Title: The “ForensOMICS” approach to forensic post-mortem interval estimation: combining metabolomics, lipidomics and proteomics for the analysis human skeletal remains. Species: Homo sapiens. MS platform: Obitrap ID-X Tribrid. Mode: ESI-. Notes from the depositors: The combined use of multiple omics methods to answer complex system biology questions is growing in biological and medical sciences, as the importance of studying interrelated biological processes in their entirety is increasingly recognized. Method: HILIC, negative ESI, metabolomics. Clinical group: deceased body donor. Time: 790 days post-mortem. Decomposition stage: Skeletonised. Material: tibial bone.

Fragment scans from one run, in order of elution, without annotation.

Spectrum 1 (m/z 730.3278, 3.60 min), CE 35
(165.0410; 10000)
(552.3385; 4841)
(684.4354; 4592)
(462.2882; 4041)
(223.0284; 3350)
(149.0097; 3188)
(594.3846; 3110)
(158.9755; 3030)
(91.0219; 2998)
(100.9336; 2974)
(115.9206; 2072)
(166.0407; 1729)
(308.0749; 1250)
(627.2401; 1241)
(129.9752; 1221)
(508.4872; 1093)
(388.1835; 1085)
(217.1772; 1078)

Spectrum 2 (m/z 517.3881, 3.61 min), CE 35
(112.9848; 10000)
(517.3870; 7061)
(244.8872; 3379)
(353.4153; 1880)
(321.3829; 1768)
(80.0356; 1670)
(292.2816; 1632)
(311.1943; 1509)

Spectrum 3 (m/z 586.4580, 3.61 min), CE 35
(540.3514; 10000)
(348.7384; 9956)
(408.0369; 8818)
(278.0013; 8706)
(195.1866; 8569)
(412.8813; 8408)
(83.1114; 8091)
(160.1042; 7764)
(511.5934; 7686)

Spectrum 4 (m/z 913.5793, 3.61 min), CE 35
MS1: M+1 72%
(257.1542; 10000)
(802.7306; 8057)
(392.4495; 7451)
(439.9576; 7397)
(524.5133; 6934)
(628.3960; 6699)
(681.5101; 6689)
(114.0418; 3997)
(107.1447; 3945)

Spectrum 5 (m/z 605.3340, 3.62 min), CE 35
(158.9746; 10000)
(100.9331; 9028)
(115.9201; 5493)
(112.9852; 2629)
(158.1703; 2173)
(162.1103; 2047)
(112.0876; 1594)

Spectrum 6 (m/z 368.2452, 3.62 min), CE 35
(324.0918; 10000)
(224.0760; 4810)
(296.0974; 3978)
(199.0448; 2327)
(268.0659; 1921)
(309.6690; 1514)
(67.8924; 1389)
(150.0097; 1295)
(232.0457; 1242)

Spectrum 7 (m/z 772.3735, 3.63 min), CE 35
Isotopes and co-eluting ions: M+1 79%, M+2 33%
(158.9745; 10000)
(594.3829; 5537)
(100.9330; 5513)
(462.2851; 4126)
(726.4745; 3425)
(115.9199; 2776)
(107.1424; 2450)
(317.1917; 2426)
(210.1906; 2354)
(201.0215; 2319)
(124.9699; 2258)
(137.8344; 2003)
(121.1239; 1948)
(136.9816; 1927)
(100.8668; 1650)

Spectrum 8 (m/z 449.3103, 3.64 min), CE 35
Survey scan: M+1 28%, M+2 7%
(299.2718; 10000)
(82.0666; 9912)
(178.8973; 9663)
(414.1463; 9604)
(181.9517; 9453)
(388.8264; 9272)
(85.0070; 8838)
(147.1117; 8647)
(125.0487; 8428)

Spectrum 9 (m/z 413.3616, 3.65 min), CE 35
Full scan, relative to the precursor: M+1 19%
(413.3616; 10000)
(112.9851; 3442)
(68.9950; 1156)
(364.2936; 1091)
(205.9159; 1074)
(317.9193; 1066)
(102.9497; 1030)

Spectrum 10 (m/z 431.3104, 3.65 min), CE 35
(158.9773; 10000)
(370.9079; 9712)
(282.1860; 9253)
(273.9518; 8721)
(113.0805; 8691)

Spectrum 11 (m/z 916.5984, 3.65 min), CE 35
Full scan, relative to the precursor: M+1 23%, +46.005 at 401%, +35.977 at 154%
(916.5973; 10000)
(399.2173; 2534)
(264.2853; 1792)
(479.5056; 1635)
(350.0178; 1578)
(165.8465; 1515)
(184.7925; 1479)
(127.9425; 1276)
(136.9415; 1265)
(142.1397; 1182)
(112.0873; 1022)
(115.9311; 916)
(99.8789; 881)

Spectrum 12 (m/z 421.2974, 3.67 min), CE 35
(89.0238; 10000)
(148.9561; 5273)
(370.6945; 3809)
(147.8150; 3784)
(304.0722; 3706)
(115.9105; 3428)
(116.8537; 3420)
(151.9762; 3376)
(190.0147; 3296)
(121.9619; 3250)
(259.1791; 3245)
(64.0456; 3240)
(79.0704; 2996)

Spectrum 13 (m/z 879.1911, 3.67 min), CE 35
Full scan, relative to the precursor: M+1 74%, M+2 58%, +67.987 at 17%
(223.0272; 10000)
(125.0169; 2249)
(165.0402; 2206)
(145.9681; 2157)
(168.1428; 2080)
(130.1175; 1819)
(137.8882; 1725)
(91.0213; 1549)
(108.0914; 1514)
(95.1183; 1281)

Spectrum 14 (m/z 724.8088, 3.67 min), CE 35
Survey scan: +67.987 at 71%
(248.8994; 10000)
(384.8763; 6533)
(316.8881; 6401)
(253.1213; 5542)
(247.2290; 5166)
(248.9604; 4749)
(617.8318; 4514)

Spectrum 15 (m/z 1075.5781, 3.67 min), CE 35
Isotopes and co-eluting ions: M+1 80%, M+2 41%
(905.1356; 10000)
(814.0346; 9697)
(370.0282; 9692)
(642.7948; 9424)
(252.0267; 9419)
(381.2451; 8867)
(867.4600; 8008)
(158.9747; 7661)
(145.8859; 6240)
(125.8799; 5928)
(124.9881; 5776)
(124.9930; 5391)
(115.9198; 5381)
(104.8884; 4265)

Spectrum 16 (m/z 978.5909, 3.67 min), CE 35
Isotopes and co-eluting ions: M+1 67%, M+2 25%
(338.0063; 10000)
(593.4000; 9971)
(711.8483; 9722)
(662.0387; 9707)
(767.2720; 9517)
(248.0720; 7944)
(124.9895; 6587)
(126.8803; 6230)
(145.1819; 6011)
(99.0856; 4097)

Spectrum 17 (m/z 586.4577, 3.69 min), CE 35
(170.1381; 10000)
(540.3475; 9194)
(105.0380; 8262)
(435.2902; 7500)
(163.8862; 7466)
(404.3456; 7441)
(432.1179; 7378)
(305.1709; 7319)
(194.1185; 7026)

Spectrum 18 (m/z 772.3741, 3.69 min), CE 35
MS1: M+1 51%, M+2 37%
(158.9747; 10000)
(594.3812; 9497)
(100.9329; 9492)
(462.2857; 8667)
(115.9201; 7080)
(726.4791; 6748)
(478.6542; 5688)
(396.2446; 5498)
(752.8630; 5435)
(532.6768; 5347)
(154.1063; 5234)
(142.8766; 4631)
(125.0609; 3591)

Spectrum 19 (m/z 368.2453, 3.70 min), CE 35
(324.0919; 10000)
(224.0760; 6489)
(296.0966; 5054)
(199.0442; 2893)
(268.0652; 2021)
(156.9975; 1945)
(183.0500; 1338)
(162.8882; 1334)
(174.8374; 1290)
(212.9232; 1277)
(141.0605; 1189)

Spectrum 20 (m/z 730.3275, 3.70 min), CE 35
(462.2875; 10000)
(684.4370; 8169)
(594.3853; 7358)
(552.3369; 5713)
(100.9335; 5410)
(635.3425; 3857)
(619.4594; 3623)
(158.9750; 3438)
(396.0779; 3330)
(100.8860; 3003)
(282.9017; 2971)
(327.2970; 2725)

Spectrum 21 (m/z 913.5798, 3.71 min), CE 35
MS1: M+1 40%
(913.5790; 10000)
(257.1533; 3018)
(605.3817; 1050)
(832.4275; 630)
(890.8299; 583)
(639.7374; 556)
(218.0637; 549)
(460.0269; 542)
(359.6901; 540)
(223.9346; 537)
(463.0153; 509)
(151.1973; 435)
(107.0897; 370)
(106.0708; 353)
(99.8671; 320)

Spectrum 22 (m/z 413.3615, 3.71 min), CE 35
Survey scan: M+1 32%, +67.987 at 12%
(413.3614; 10000)
(112.9849; 2323)
(68.9952; 1061)
(148.8073; 684)
(74.9194; 662)
(75.0083; 637)
(271.7501; 626)
(290.0728; 583)

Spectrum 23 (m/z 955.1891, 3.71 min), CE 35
(916.5950; 10000)
(223.0271; 7920)
(225.0064; 5742)
(264.0211; 4893)
(563.6664; 4314)
(299.0250; 4204)
(433.7954; 4062)
(725.7127; 3916)
(163.2066; 3845)
(149.0092; 3281)
(178.9007; 3049)
(137.1600; 2993)
(134.0554; 2798)
(109.9684; 2639)
(109.9875; 2122)

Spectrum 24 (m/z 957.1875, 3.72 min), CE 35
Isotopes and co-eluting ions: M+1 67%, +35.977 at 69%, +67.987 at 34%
(882.2351; 10000)
(350.9383; 9858)
(634.0721; 9771)
(929.4420; 9678)
(953.6204; 9443)
(251.1677; 9272)
(470.4634; 9170)
(272.9421; 8911)
(455.2084; 8560)
(295.8197; 8491)
(289.9127; 8403)
(154.8295; 8242)
(144.8133; 7749)
(122.9456; 7026)
(131.9367; 6143)
(110.0799; 5361)

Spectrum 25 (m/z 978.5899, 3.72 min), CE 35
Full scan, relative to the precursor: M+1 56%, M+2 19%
(762.3626; 10000)
(491.0487; 8716)
(417.2251; 8477)
(681.9194; 8442)
(463.7528; 8188)
(357.4373; 7881)
(286.2999; 7725)
(152.1736; 7700)
(311.2615; 7466)
(291.9722; 7061)
(141.8696; 6245)
(138.9024; 5850)
(98.0792; 4377)

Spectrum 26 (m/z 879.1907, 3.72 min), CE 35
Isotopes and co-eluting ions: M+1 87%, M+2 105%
(223.0270; 10000)
(297.0471; 3914)
(437.3677; 3804)
(444.9193; 3706)
(382.1316; 3672)
(175.0906; 3438)
(241.1792; 3132)
(135.0340; 2625)
(104.9998; 1979)

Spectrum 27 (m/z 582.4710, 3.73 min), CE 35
(174.9550; 10000)
(536.4651; 8657)
(130.9045; 6343)
(107.1396; 6323)
(242.9428; 6318)
(400.1663; 6265)
(378.0385; 6255)
(124.9678; 5898)
(451.2930; 5825)
(179.7999; 5396)

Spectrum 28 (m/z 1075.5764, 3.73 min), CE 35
(960.2102; 10000)
(756.0128; 9863)
(820.9307; 9697)
(842.0781; 8223)
(164.8808; 7466)
(189.1229; 7178)
(180.9586; 6914)
(162.8681; 5894)
(107.8868; 4902)

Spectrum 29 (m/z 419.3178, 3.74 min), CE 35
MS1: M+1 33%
(89.0238; 10000)
(357.2820; 7607)
(148.9563; 6372)
(201.1567; 3655)
(406.9541; 3621)
(123.0405; 3604)
(274.7640; 3555)
(69.0343; 3215)

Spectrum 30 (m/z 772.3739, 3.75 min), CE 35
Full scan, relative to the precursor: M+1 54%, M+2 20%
(158.9744; 10000)
(594.3849; 8296)
(100.9329; 6719)
(726.4758; 5518)
(462.2859; 4507)
(115.9199; 4114)
(614.5473; 3118)
(465.8738; 2942)
(147.9477; 2810)
(223.1686; 2810)
(125.1062; 2761)
(138.0076; 2727)
(198.8782; 2603)
(122.0657; 2096)
(108.9714; 1814)
(95.0467; 1511)
